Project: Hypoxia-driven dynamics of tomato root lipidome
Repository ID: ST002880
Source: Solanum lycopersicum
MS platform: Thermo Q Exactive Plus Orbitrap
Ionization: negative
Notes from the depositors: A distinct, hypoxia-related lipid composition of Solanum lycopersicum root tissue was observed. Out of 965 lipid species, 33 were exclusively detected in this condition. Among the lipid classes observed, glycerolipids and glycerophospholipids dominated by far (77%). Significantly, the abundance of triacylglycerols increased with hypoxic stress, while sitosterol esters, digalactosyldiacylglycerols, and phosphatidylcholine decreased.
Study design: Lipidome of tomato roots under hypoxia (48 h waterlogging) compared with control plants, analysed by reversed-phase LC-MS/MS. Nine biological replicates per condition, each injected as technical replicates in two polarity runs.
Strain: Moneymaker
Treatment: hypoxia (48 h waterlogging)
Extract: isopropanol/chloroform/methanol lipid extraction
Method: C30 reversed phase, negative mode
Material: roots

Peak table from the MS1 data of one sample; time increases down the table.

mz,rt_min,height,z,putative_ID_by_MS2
100.9321,23.42,1.1e6,-,
159.9745,23.42,7.9e5,1,
116.9195,23.42,5.9e5,-,
840.6487,23.51,1.3e6,1,PE 43:2; C48H92NO8P [M-H]-
871.6669,23.61,6.4e5,1,
226.9780,23.69,1.3e6,1,
158.9749,23.79,1.1e6,-,
859.6668,23.80,2.8e6,1,
248.9602,24.03,6.6e5,1,
144.9222,24.09,4.9e6,-,
226.9780,24.09,2.3e6,1,
212.9103,24.09,2.0e6,-,
100.9321,24.09,1.3e6,-,
159.9745,24.09,8.9e5,1,
113.9875,24.09,6.2e5,-,
145.9224,24.09,5.8e5,1,
158.9744,24.10,7.6e6,-,
115.9193,24.10,6.1e6,-,
116.9271,24.10,4.0e6,-,
116.9195,24.12,7.3e5,1,
132.9222,24.16,2.3e6,-,
117.9349,24.16,5.7e5,-,
113.9875,24.20,6.0e5,-,
100.9321,24.28,6.0e5,-,
885.6824,24.34,6.9e5,1,
854.6643,24.38,1.1e6,1,
873.6824,24.38,9.2e5,1,
665.5879,24.45,8.9e5,1,
158.9744,24.56,5.5e6,-,
100.9321,24.56,1.0e6,-,
116.9195,24.58,5.1e5,-,
113.9875,24.59,6.1e5,-,
248.9602,24.59,5.1e5,1,
134.8934,24.64,5.2e5,-,
113.9875,24.70,6.4e5,-,
116.9195,24.70,5.6e5,-,
115.9193,24.72,4.9e6,1,
116.9271,24.72,3.4e6,-,
100.9321,24.72,1.1e6,-,
159.9745,24.72,7.6e5,1,
158.9744,24.74,6.9e6,1,
132.9222,24.74,1.8e6,-,
144.9222,24.79,3.9e6,1,
226.9780,24.79,2.3e6,-,
113.9875,24.79,6.9e5,-,
212.9103,24.96,1.8e6,-,
248.9602,24.96,9.5e5,1,
134.8934,25.10,5.5e5,-,
222.8777,25.18,6.0e5,-,
887.6982,25.28,7.4e5,1,
641.5878,25.31,6.4e6,1,
113.9875,25.36,6.7e5,-,
271.0160,25.48,5.9e5,1,
248.9602,25.50,1.4e6,-,
226.9780,25.51,2.9e6,1,
212.9103,25.51,1.7e6,-,
100.9321,25.51,9.1e5,-,
113.9875,25.51,6.3e5,-,
116.9195,25.51,5.0e5,-,
113.9875,25.58,6.3e5,-,
134.8933,25.58,5.0e5,-,
655.6035,25.65,8.0e5,1,
913.7138,25.66,5.9e5,1,
180.9721,25.88,1.2e6,1,
222.8777,25.88,6.7e5,-,
197.9624,25.91,1.3e6,1,
271.0159,25.93,1.2e6,1,
248.9602,25.96,4.4e6,1,
134.8933,26.09,6.3e5,-,
669.6192,26.26,1.0e6,1,
134.8934,26.36,5.9e5,-,
226.9780,26.37,3.1e6,1,
113.9875,26.37,6.4e5,-,
212.9102,26.40,1.6e6,-,
248.9601,26.52,5.3e6,1,
197.9624,26.53,1.5e6,1,
271.0159,26.53,1.1e6,-,
180.9721,26.56,1.4e6,1,
941.7449,26.63,1.4e6,1,
915.7295,26.67,5.4e5,1,
134.8934,26.74,5.1e5,-,
100.9321,26.76,5.1e5,-,
248.9602,26.79,3.6e6,1,
271.0159,26.80,1.0e6,1,
197.9624,26.80,9.6e5,1,
941.7449,26.87,8.1e5,1,
100.9321,26.92,6.3e5,-,
226.9780,26.95,3.8e6,1,
113.9875,26.95,6.5e5,-,
134.8934,26.95,5.5e5,-,
697.6504,27.00,1.6e6,1,
955.7606,27.03,9.7e5,1,
248.9601,27.05,6.6e6,1,
180.9721,27.05,6.9e5,1,
222.8777,27.07,6.1e5,-,
943.7606,27.13,1.1e6,1,
113.9875,27.20,5.9e5,-,
134.8934,27.20,5.1e5,-,
955.7606,27.24,7.7e5,1,
197.9624,27.28,1.3e6,1,
271.0159,27.30,1.5e6,1,
711.6662,27.32,5.5e5,1,
969.7763,27.38,1.2e6,1,
943.7606,27.42,5.1e5,1,
113.9875,27.46,6.0e5,-,
957.7762,27.47,6.1e5,1,
100.9321,27.52,5.2e5,-,
969.7762,27.57,9.9e5,1,
725.6818,27.61,1.2e6,1,
100.9321,27.69,5.7e5,-,
971.7918,27.78,7.8e5,1,
100.9322,27.87,5.3e5,-,
100.9321,28.17,6.1e5,-,
222.8777,28.25,6.4e5,-,
100.9321,28.44,5.6e5,-,
248.9601,28.68,1.0e7,1,
226.9780,28.68,6.2e6,-,
271.0159,28.68,3.2e6,1,
197.9624,28.68,2.7e6,1,
294.9502,28.68,7.4e5,1,
180.9721,28.68,5.6e5,1,
113.9875,28.70,7.0e5,-,
134.8934,29.60,6.6e5,-,
134.8933,29.72,6.2e5,-,
113.9875,29.79,6.2e5,-,
212.8490,30.26,1.0e6,-,
209.8492,30.26,7.6e5,-,
210.8483,30.26,7.6e5,-,
206.8501,30.26,7.0e5,-,
113.9875,30.26,6.2e5,-,
208.8481,30.26,5.4e5,-,
197.8072,30.58,1.6e6,-,
195.8101,30.76,1.3e6,-,
199.8043,30.76,8.1e5,1,
113.9875,30.84,6.2e5,-,
134.8934,31.09,7.5e5,-,
134.8934,31.30,7.1e5,-,
134.8935,31.61,6.5e5,-,
134.8933,31.66,7.9e5,-,
290.8657,31.66,6.2e5,-,
100.9321,31.91,1.1e6,-,
134.8934,31.91,7.2e5,-,
117.9273,31.91,5.1e5,-,
113.9877,32.00,5.9e5,-,
134.8934,32.41,5.9e5,-,
113.9875,32.53,7.1e5,-,
100.9321,32.62,8.0e5,-,
134.8934,32.62,5.3e5,-,
113.9875,33.00,7.6e5,-,
100.9321,33.44,7.9e5,-,
134.8934,33.44,5.2e5,-,
100.9321,33.56,7.8e5,-,
134.8934,34.00,5.4e5,-,
134.8934,34.10,6.0e5,-,
117.9350,34.23,5.0e5,-,
134.8934,34.43,6.3e5,-,
100.9321,34.70,1.0e6,-,
116.9195,35.00,5.1e5,-,
113.9875,35.11,7.3e5,-,
134.8934,35.11,6.9e5,-,
113.9875,35.50,7.8e5,-,
134.8934,35.55,6.8e5,-,
117.9350,35.55,5.5e5,-,
115.9193,35.57,4.6e6,-,
212.9103,35.57,2.3e6,-,
100.9322,35.57,1.2e6,-,
134.8934,35.87,6.5e5,-,
115.9193,36.53,4.6e6,-,
134.8934,36.53,6.8e5,-,
100.9322,36.65,1.2e6,-,
100.9322,36.76,1.2e6,-,
113.9875,36.76,7.0e5,-,
117.9350,36.78,5.7e5,-,
134.8934,36.81,7.2e5,-,
116.9195,36.87,5.6e5,-,
134.8934,37.23,7.3e5,-,
100.9322,37.26,1.2e6,-,
117.9350,37.26,5.9e5,-,
134.8934,37.37,7.0e5,-,
100.9322,37.39,1.3e6,-,
117.9350,37.39,5.9e5,-,
134.8934,37.50,6.7e5,-,
117.9350,37.52,6.2e5,-,
100.9322,37.58,1.1e6,-,
112.9842,37.84,3.3e7,1,
134.8934,37.84,5.5e5,-,
113.9875,38.06,7.3e5,-,
113.9876,38.18,6.7e5,-,
113.9876,38.30,6.5e5,-,
231.9314,38.35,5.1e5,-,
180.9722,38.40,1.7e6,1,
236.9300,38.40,7.2e5,1,
316.9480,38.40,5.2e5,-,
100.9245,38.42,5.0e5,-,
100.9322,38.45,3.5e6,-,
117.9350,38.45,1.4e6,-,
116.9272,38.48,1.4e7,-,
117.9273,38.48,1.7e6,1,
160.9174,38.48,1.3e6,-,
114.9327,38.48,6.9e5,-,
